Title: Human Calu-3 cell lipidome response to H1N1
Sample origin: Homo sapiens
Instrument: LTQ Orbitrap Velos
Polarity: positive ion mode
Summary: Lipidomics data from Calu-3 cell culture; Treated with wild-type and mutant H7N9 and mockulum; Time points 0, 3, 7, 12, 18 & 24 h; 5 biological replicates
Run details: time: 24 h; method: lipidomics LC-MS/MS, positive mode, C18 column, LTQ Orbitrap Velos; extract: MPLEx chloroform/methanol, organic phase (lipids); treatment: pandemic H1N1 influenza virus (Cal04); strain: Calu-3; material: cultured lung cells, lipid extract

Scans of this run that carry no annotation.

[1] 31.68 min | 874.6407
strong (>30%): 689.6927 787.5764 856.6097
medium (5-30%): 590.1860 688.7771 754.6775 815.6764 857.6979 866.2550
weak (<5%): 732.4418 830.6697 831.6621

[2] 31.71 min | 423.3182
strong (>30%): 382.1984
medium (5-30%): 311.2674 367.2675 405.4023 406.1640
weak (<5%): 414.7646

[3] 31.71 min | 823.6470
strong (>30%): 423.3595
medium (5-30%): 764.6810

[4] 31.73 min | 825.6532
strong (>30%): 423.3275 424.2966 425.2859
medium (5-30%): 766.6310 807.6538
weak (<5%): 640.5665

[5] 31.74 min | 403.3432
strong (>30%): 367.2911 384.3267 385.3093
medium (5-30%): 357.4170 365.3249 366.2965
weak (<5%): 175.1406 176.0334 276.2360 383.3366

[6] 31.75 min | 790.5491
strong (>30%): 605.5707 731.5249 790.5411
medium (5-30%): 184.0333 649.6520 650.5627 772.4694 773.5828
weak (<5%): 732.3665

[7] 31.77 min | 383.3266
strong (>30%): 323.2294 365.3333
medium (5-30%): 119.1310 158.1984 159.0042 164.1023 175.0739 179.1399 211.1215 243.2849 267.7374 271.2630 273.2859 291.2679 301.2286 305.3073 324.2021 325.3443 342.2435 348.1640 366.3164 375.1158

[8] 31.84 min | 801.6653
strong (>30%): 184.0363 741.5242 766.4739 783.5558
medium (5-30%): 298.1606 320.2766 433.1557 517.3345 521.5868 537.4320 578.4200 583.6581 587.7029 616.5929 643.7017 664.6671 723.5312 739.9337 742.5186 744.0892 757.5430 765.6957

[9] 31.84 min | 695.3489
strong (>30%): 184.0703
medium (5-30%): 135.9723 146.9796 185.0749 209.1190 294.9492 329.2346 347.7396 347.9223 505.3301 564.7365 609.8072
weak (<5%): 123.9750

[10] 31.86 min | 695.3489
strong (>30%): 635.4672 677.2569
medium (5-30%): 184.0924 286.2728 339.4184 391.4514 411.1862 429.0280 468.3465 501.3719 506.4891 507.7506 520.3668 534.5211 547.5677 597.5333 622.0482 636.5490 637.5495 649.1092 654.7959 678.2279

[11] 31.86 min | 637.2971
strong (>30%): 525.1722 581.2346
medium (5-30%): 337.0188 393.0811 469.1114 637.2969

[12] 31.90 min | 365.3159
strong (>30%): 159.1710 253.1652 347.2765
medium (5-30%): 137.1390 157.1235 185.1404 199.0724 207.2031 211.1984 213.0879 239.1769 269.1148 305.3180 307.1021 308.1572 309.2525 311.1997 318.2848 319.3706 323.2374 337.1389 348.1751

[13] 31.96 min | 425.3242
strong (>30%): 384.2029 407.3793
medium (5-30%): 131.0084 177.1798 181.1158 183.2128 215.0670 218.0596 297.3093 313.2470 327.2635 329.3743 337.2005 347.3182 351.2319 365.2375 369.3360 379.4307 380.3420 383.2485 397.4228 408.2339

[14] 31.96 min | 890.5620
strong (>30%): 224.9756 489.2177 491.2327
medium (5-30%): 223.9749 487.2021 490.2319
weak (<5%): 488.2163

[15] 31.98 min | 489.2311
strong (>30%): 222.9733 487.2130 489.2285
medium (5-30%): 97.1000 223.9748 224.9755 485.1991 486.2010
weak (<5%): 95.0844 109.0998 111.1154 121.0996 123.1151 133.0993 206.9794 263.2332 279.2282

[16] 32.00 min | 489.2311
strong (>30%): 487.2532
medium (5-30%): 263.2730 377.0520 401.0750 429.2933 433.1332 445.4051 470.3598 471.3369 472.2492 485.3448 486.2613
weak (<5%): 444.6985 480.8515

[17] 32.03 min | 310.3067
strong (>30%): 275.1747 293.3338
medium (5-30%): 156.1548 226.2429 269.1422
weak (<5%): 95.1064

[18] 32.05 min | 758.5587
strong (>30%): 183.9583
medium (5-30%): 280.9713 503.1255 699.5808 740.5024 741.5374
weak (<5%): 429.0512

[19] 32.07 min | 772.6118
strong (>30%): 184.0355 755.6224
medium (5-30%): 713.5713 754.6204
weak (<5%): 712.5509 729.4283

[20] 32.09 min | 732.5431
strong (>30%): 183.9951
medium (5-30%): 494.4392 676.4327 714.6115

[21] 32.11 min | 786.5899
strong (>30%): 183.9815
medium (5-30%): 727.5591 768.5066
weak (<5%): 730.6290

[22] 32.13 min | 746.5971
strong (>30%): 184.0319
medium (5-30%): 185.0132 606.6807 729.5718 730.4487
weak (<5%): 463.2368 649.6643

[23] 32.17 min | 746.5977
strong (>30%): 184.0244
medium (5-30%): 605.6968 728.5297 729.6306 746.5956
weak (<5%): 547.3555 624.3880

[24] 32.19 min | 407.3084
strong (>30%): 295.0496 389.3362
medium (5-30%): 182.9742 249.0455 277.1299 347.1287 348.2620 349.1227 351.2769 363.3130 390.3411
weak (<5%): 323.3063 333.0642 364.2198

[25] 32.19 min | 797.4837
strong (>30%): 184.0705 797.4944
medium (5-30%): 146.9794 164.9183 185.0739 592.5686 614.4729 738.5370
weak (<5%): 207.9945

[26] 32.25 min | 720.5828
strong (>30%): 183.9799 635.5712
medium (5-30%): 184.9853 329.2721 414.2625 494.4235 533.4390 660.5592 702.4163 720.5771
weak (<5%): 703.5717

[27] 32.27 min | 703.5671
strong (>30%): 183.9806 685.5020
medium (5-30%): 364.2162 365.3192 467.2127 503.3731 504.3491 645.4689 647.3244 686.5242
weak (<5%): 513.3774 694.1169

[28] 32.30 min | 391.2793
strong (>30%): 113.0452 148.9321 261.0444 279.0798
medium (5-30%): 71.0791 166.9298
weak (<5%): 233.1193 373.2892

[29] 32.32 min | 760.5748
strong (>30%): 183.9853 743.5894
medium (5-30%): 505.1906 575.6406 617.4078 704.4254 742.5732

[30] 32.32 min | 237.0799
strong (>30%): 116.9665 195.0334
medium (5-30%): 134.9768 237.0803

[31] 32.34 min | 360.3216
strong (>30%): 122.0948 360.3219
medium (5-30%): 105.0685 320.8501
weak (<5%): 269.9622 330.8456

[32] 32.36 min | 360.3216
strong (>30%): 105.0347 122.0677
medium (5-30%): 240.2494 342.2604 343.2542
weak (<5%): 300.1032

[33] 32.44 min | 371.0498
strong (>30%): 195.0332
medium (5-30%): 116.9664 268.9460 310.9922 329.0026 371.0489
weak (<5%): 353.0396

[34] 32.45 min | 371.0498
strong (>30%): 129.0084 241.0848 259.1261 328.9424 353.2029 355.0735
medium (5-30%): 146.9672 194.9749 295.0420 310.9595
weak (<5%): 268.2875

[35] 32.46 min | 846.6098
strong (>30%): 184.0706
medium (5-30%): 146.8705 180.8881 256.8968 289.0445 293.1268 378.9452 424.9229 501.5527 549.5670 553.1002 753.6142 809.0570

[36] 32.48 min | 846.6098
strong (>30%): 661.7139 828.6365
medium (5-30%): 369.3243 521.4705 562.5968 564.4103 688.5955 710.4850 753.3911 759.5620 783.2749 786.5448 787.7169 790.1986 829.4105
weak (<5%): 511.3303 547.7504 581.5543 582.5719 718.5724 730.5001 788.6068

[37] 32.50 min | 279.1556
strong (>30%): 149.0524 205.0993 261.2236
medium (5-30%): 167.0487 181.1330 219.1058 233.2129 243.9954 262.1641
weak (<5%): 161.1682 207.1381 237.1217

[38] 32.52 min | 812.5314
strong (>30%): 207.9334 605.5643 627.6306 714.6091 725.5699
medium (5-30%): 645.6373 727.6517 753.5464 756.3718 794.6207 795.6772
weak (<5%): 578.4034 594.1445 730.3740

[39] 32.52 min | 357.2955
strong (>30%): 316.8539
medium (5-30%): 115.0374 227.9221 237.9174 267.9641 326.8490
weak (<5%): 276.8114 287.0035 298.8426 317.8560

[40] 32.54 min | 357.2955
strong (>30%): 115.0460 245.1327 339.1885
medium (5-30%): 113.1545 133.0536 227.0849 285.2608 296.2165 297.1453 301.0535 322.2902 329.3528 340.2203
weak (<5%): 315.2877

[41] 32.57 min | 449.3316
strong (>30%): 389.1714 431.3943
medium (5-30%): 243.0408 277.1112 295.2804 314.1326 337.2387 373.4345 381.4699 391.4113 393.2819 396.2487 403.3073 405.3253 406.0590 417.4475 432.4018 433.3739 440.2183
weak (<5%): 261.2803 263.1769 369.7932

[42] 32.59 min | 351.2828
strong (>30%): 333.2527
medium (5-30%): 123.0818 161.0229 185.1138 225.1593 253.1844 257.1781 275.1500 291.0241 291.9674 293.1402 305.1360 306.9606 309.2494 315.2433 319.2508 334.1779
weak (<5%): 181.1476

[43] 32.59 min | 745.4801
strong (>30%): 184.0706
medium (5-30%): 117.0683 185.0743 193.0983 219.1711

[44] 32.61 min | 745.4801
strong (>30%): 219.1216 728.5031
medium (5-30%): 184.1104 203.1016 503.3038 672.3116 727.7390

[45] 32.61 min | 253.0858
strong (>30%): 108.9251 116.9665 168.9816 195.0331 229.9202
medium (5-30%): 95.0844 109.0996 123.1151 126.9353 132.9613 137.1310 150.9537 193.0005 196.1678 211.0270 235.1619 235.2001 239.9150
weak (<5%): 111.1147 121.0998 137.0948 150.9722

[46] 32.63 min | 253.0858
strong (>30%): 193.0339 194.9609 210.9213 235.1306
medium (5-30%): 59.0434 123.1136 157.1089 168.9639 177.0741 197.0919 207.1153 217.1375 235.9676
weak (<5%): 125.1150 195.9867

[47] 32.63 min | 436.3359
strong (>30%): 98.9829
medium (5-30%): 124.9982 184.0702 210.9467

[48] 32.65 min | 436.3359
strong (>30%): 322.8827 323.9973 325.0107 391.3727
medium (5-30%): 99.1364 209.0251 210.8882 321.1064 321.9159 333.2203 355.2965 356.3173 376.0575 380.2408 390.4104 392.0795 418.2969 419.3773
weak (<5%): 214.0542 228.9862 304.1559

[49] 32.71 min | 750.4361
strong (>30%): 750.4350
medium (5-30%): 184.0706 219.1711 314.1067 370.1688 532.2700
weak (<5%): 152.0046 185.0742 185.0911 241.1527 588.3325

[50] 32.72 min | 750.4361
strong (>30%): 314.0759 532.2712
medium (5-30%): 370.1318 533.2758 588.3621

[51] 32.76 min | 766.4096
strong (>30%): 184.0703
medium (5-30%): 124.9980 133.0842 146.9797 247.2015 583.4149 668.4603
weak (<5%): 95.0848 219.1702

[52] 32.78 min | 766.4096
strong (>30%): 707.5613 748.5654 749.5505
medium (5-30%): 184.1092 482.4813 548.2845 581.5139 598.4470 604.6531 623.3041 625.5753 645.4003 650.4919 668.5804 669.4879 681.2196 703.4711 705.6039 706.4675 722.6301 723.7156 757.1393

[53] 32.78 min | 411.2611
strong (>30%): 175.0128 231.0746 355.1980
medium (5-30%): 125.1307 217.0147 327.0732 369.1194 411.2605

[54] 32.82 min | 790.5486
strong (>30%): 184.0706
medium (5-30%): 133.0834 185.0735 572.2106 605.5341
weak (<5%): 488.5853

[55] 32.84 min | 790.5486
strong (>30%): 605.5497
medium (5-30%): 184.1291 572.3459 731.6321 772.5657 773.6714
weak (<5%): 747.5334

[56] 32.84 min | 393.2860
strong (>30%): 149.0212 150.0246 151.0259
medium (5-30%): 95.0841 109.0995 168.0349 219.1704 337.0187
weak (<5%): 123.1149 155.0087

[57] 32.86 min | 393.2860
strong (>30%): 148.9440 149.9236 150.9361 280.0853 281.1136
medium (5-30%): 71.0972 113.0483 114.1484 167.0450 167.9290 169.0097 261.1759 262.0681 263.0564 279.0837 375.2551

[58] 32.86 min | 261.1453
strong (>30%): 95.0398 149.0213 243.1705 243.2059

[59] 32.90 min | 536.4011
strong (>30%): 104.1057 536.3997
medium (5-30%): 124.9981 181.0234 184.0706 240.0959 281.0471 299.0576
weak (<5%): 149.0427 344.9715 415.0312

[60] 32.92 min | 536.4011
strong (>30%): 503.1134 518.5322 519.2037
medium (5-30%): 181.0251 240.0951 281.0075 504.1390 520.1483
weak (<5%): 395.4534

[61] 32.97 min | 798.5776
strong (>30%): 592.7500 614.5820 712.6758 740.6158 781.6222 782.6185
medium (5-30%): 184.0681 207.9742 577.5292 591.8560 611.6018 628.4999 661.0742 661.7727 700.5594 714.5757 715.1840 736.4030 738.4796 739.3718 756.6663 790.6965

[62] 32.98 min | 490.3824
strong (>30%): 391.2754
medium (5-30%): 378.2276 430.2509 446.4697 447.5370 455.3392 472.4710 473.3696 481.4075 488.2968
weak (<5%): 401.9814 405.3286 431.3518

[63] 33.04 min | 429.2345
strong (>30%): 318.9099
medium (5-30%): 208.9391 341.0230
weak (<5%): 319.9505
